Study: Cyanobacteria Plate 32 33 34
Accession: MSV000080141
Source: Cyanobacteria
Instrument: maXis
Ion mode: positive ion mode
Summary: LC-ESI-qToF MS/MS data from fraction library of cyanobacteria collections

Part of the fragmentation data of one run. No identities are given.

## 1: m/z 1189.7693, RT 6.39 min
{"peaks": [[699.4225,8],[698.4157,29],[697.4137,68],[517.3481,7],[516.3466,26],[515.3458,100]]}

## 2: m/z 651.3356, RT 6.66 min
{"peaks": [[651.3342,100],[337.1097,11]]}

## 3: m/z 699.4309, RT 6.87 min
{"peaks": [[699.4318,100],[697.3986,4],[490.3033,4],[489.2910,4],[389.2410,14],[197.1394,5],[196.1317,11]]}

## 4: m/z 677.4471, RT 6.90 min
{"peaks": [[677.4500,4],[482.3243,23],[351.2487,11],[198.1392,6],[197.1360,15],[196.1334,100],[166.0882,6]]}

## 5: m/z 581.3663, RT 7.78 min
{"peaks": [[581.3669,100],[455.2202,10],[367.2363,5],[254.0973,7]]}

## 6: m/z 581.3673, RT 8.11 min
{"peaks": [[581.3682,100],[509.3048,2],[496.2896,2],[495.2947,5],[455.2229,6],[355.2110,1],[309.1658,2],[129.0559,1]]}

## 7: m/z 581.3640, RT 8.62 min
{"peaks": [[581.3648,100],[255.1113,5],[101.0583,11]]}

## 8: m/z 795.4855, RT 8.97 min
{"peaks": [[795.4855,100],[670.3385,2],[669.3456,2],[523.2776,2],[509.3159,2],[342.2660,2],[301.2080,2]]}

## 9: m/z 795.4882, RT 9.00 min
{"peaks": [[795.4863,100],[724.4332,1],[709.4158,1],[577.3720,2],[523.2797,2],[509.3076,2],[455.2260,2],[381.2579,1],[341.2670,2],[197.1180,1],[129.0599,1]]}

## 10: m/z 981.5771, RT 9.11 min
{"peaks": [[981.5745,100],[978.7535,3],[201.1104,5],[183.1016,4]]}

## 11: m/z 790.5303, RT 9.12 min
{"peaks": [[790.5320,76],[773.5045,31],[756.4980,26],[687.4295,18],[630.3488,20],[629.3534,51],[556.3967,21],[555.3877,24],[541.3785,36],[455.2228,22],[429.2413,24],[415.2285,71],[342.2729,18],[341.3107,33],[341.2689,47],[327.2549,30],[301.2019,22],[287.1824,19],[255.1955,27],[215.1259,83],[201.1137,45],[197.1196,34],[147.0677,20],[129.0561,100],[101.0599,30]]}

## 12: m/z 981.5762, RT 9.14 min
{"peaks": [[981.5764,100],[979.7949,2],[978.6080,3],[416.2345,2],[415.2308,3],[201.1133,3],[129.0536,4]]}

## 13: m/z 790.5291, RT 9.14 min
{"peaks": [[790.5278,98],[774.5131,33],[773.5065,92],[756.4869,30],[701.4515,30],[688.4217,31],[629.3590,32],[556.3901,28],[543.2589,27],[541.3787,45],[430.2498,40],[429.2479,72],[416.2310,27],[342.2757,41],[341.2672,31],[327.2509,62],[255.1903,100],[215.1310,95],[201.1115,88],[197.1185,35],[183.1037,47],[179.1049,31],[130.0582,28],[129.0551,75],[111.0436,49]]}

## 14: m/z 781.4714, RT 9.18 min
{"peaks": [[781.4708,100],[779.4660,3],[656.3218,5],[655.3415,4],[455.2246,5],[437.2307,3],[381.2609,5]]}

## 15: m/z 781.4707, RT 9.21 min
{"peaks": [[781.4693,100],[780.4633,5]]}

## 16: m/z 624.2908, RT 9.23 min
{"peaks": [[624.2915,100],[622.4394,52],[622.0317,37],[621.4338,85],[606.2745,19],[605.2733,25],[591.2496,8],[575.2571,9],[574.2554,26],[573.2509,27],[564.2663,20],[563.2554,8],[559.2366,8],[547.2612,11],[546.2565,45],[545.2579,76],[540.0019,11],[535.2697,11],[531.2347,12],[517.2560,24],[504.2560,13],[486.2060,10],[485.2368,15],[477.2230,12],[463.2308,8],[459.2194,22],[450.2784,11],[422.2463,9],[408.2316,9],[407.2170,8]]}

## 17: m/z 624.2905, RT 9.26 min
{"peaks": [[624.2903,67],[622.4299,72],[622.0284,40],[621.4340,83],[606.2817,26],[605.2751,22],[575.2555,11],[574.2491,17],[573.2438,20],[547.2526,9],[546.2589,40],[545.3339,14],[545.2525,100],[540.0267,11],[535.2672,14],[529.2549,12],[517.2621,14],[507.2309,11],[505.2448,12],[503.2326,10],[499.2116,11],[496.2970,11],[495.2915,11],[487.2082,12],[462.2278,10],[460.2170,14],[421.2372,16]]}

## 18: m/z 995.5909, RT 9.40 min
{"peaks": [[995.5941,100],[495.2904,4]]}

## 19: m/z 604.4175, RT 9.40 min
{"peaks": [[604.4189,100]]}

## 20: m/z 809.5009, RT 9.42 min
{"peaks": [[809.5013,100],[807.4810,2],[421.3345,3],[197.1193,4]]}

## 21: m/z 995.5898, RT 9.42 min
{"peaks": [[995.5906,100],[991.6393,3],[830.4688,3],[415.2343,4],[215.1233,4],[183.1036,2]]}

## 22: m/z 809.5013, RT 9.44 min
{"peaks": [[809.5020,100],[469.2447,3],[341.2650,2],[129.0556,5]]}

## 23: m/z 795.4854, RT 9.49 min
{"peaks": [[795.4872,100],[669.3386,4],[111.0457,5]]}

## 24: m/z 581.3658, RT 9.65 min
{"peaks": [[581.3659,100],[579.3658,4],[455.2301,6],[401.2116,4],[130.0607,5],[129.0564,5]]}

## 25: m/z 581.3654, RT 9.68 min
{"peaks": [[581.3666,100],[509.3036,5],[455.2189,3],[129.0588,5]]}

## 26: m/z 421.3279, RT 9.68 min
{"peaks": [[421.3281,100],[400.2358,8],[395.2286,15],[382.2233,7],[379.2083,7],[378.2260,7],[377.2175,18],[359.2072,17],[341.1990,24],[252.0453,7],[199.0203,6],[189.0025,6],[184.9887,5],[181.0554,9],[177.0024,5],[170.9928,12],[159.0360,8],[158.9922,8],[140.9845,8],[139.0087,8]]}

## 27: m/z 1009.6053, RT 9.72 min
{"peaks": [[1009.6074,100],[215.1265,6],[129.0570,4]]}

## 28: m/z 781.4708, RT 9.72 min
{"peaks": [[781.4681,100]]}

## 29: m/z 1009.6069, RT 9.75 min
{"peaks": [[1009.6078,100],[670.3439,3],[341.2716,3],[201.1099,3],[183.1001,2],[111.0415,3]]}

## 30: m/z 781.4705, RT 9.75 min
{"peaks": [[781.4701,100],[655.3285,5],[509.2861,4],[495.2844,5],[382.2686,5],[381.2646,5]]}

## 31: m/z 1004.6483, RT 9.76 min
{"peaks": [[1004.6554,54],[555.3857,47],[429.2454,39],[341.2675,33],[216.1286,24],[215.1272,100],[129.0534,23]]}

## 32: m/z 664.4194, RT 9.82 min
{"peaks": [[664.4207,100],[476.3060,6],[475.3022,17],[451.2850,6],[450.2877,6],[449.2874,33],[268.1162,7],[254.1021,10],[218.1393,8],[217.1433,19],[216.1435,10]]}

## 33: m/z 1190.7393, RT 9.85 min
{"peaks": [[1190.7406,100],[1173.7145,58],[829.4479,44],[615.3275,56],[541.3706,65],[429.2482,69],[415.2398,81],[341.2579,83],[215.1242,48],[129.0560,98]]}

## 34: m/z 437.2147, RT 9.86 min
{"peaks": [[437.2159,100],[435.3425,8],[155.0491,5]]}

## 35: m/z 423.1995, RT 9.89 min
{"peaks": [[423.1974,100],[421.3283,56],[385.2848,25],[380.2235,5],[377.2155,12],[359.2096,8],[343.1926,11],[341.2003,7],[286.1048,10],[245.1281,6],[186.9908,6],[176.9995,14],[174.9860,8],[159.0060,6]]}

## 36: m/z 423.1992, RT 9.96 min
{"peaks": [[423.1993,100],[421.3292,49],[400.2316,5],[395.2250,7],[385.2866,11],[379.2133,5],[377.2231,7],[359.2092,12],[341.1974,12],[271.1227,5],[189.0044,5],[174.9900,5],[141.0192,10],[132.9942,5],[131.0110,5]]}

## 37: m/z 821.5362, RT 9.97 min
{"peaks": [[821.5350,100],[818.5924,9],[129.0574,7]]}

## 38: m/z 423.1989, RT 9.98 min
{"peaks": [[423.1979,100],[421.3297,30],[397.2302,6],[385.2848,5],[377.2241,5],[361.2097,4],[359.2069,12],[342.2126,4],[341.1971,8],[189.0018,7],[174.9893,4]]}

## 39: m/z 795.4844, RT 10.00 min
{"peaks": [[795.4835,100],[793.4638,4],[793.2454,4],[455.2256,5],[421.3265,5],[329.1587,3],[111.0442,5]]}

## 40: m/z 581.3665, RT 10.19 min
{"peaks": [[581.3654,100],[579.3505,4],[558.3652,5],[455.2238,6],[445.2339,3],[329.2378,5],[309.1653,4],[129.0512,3]]}
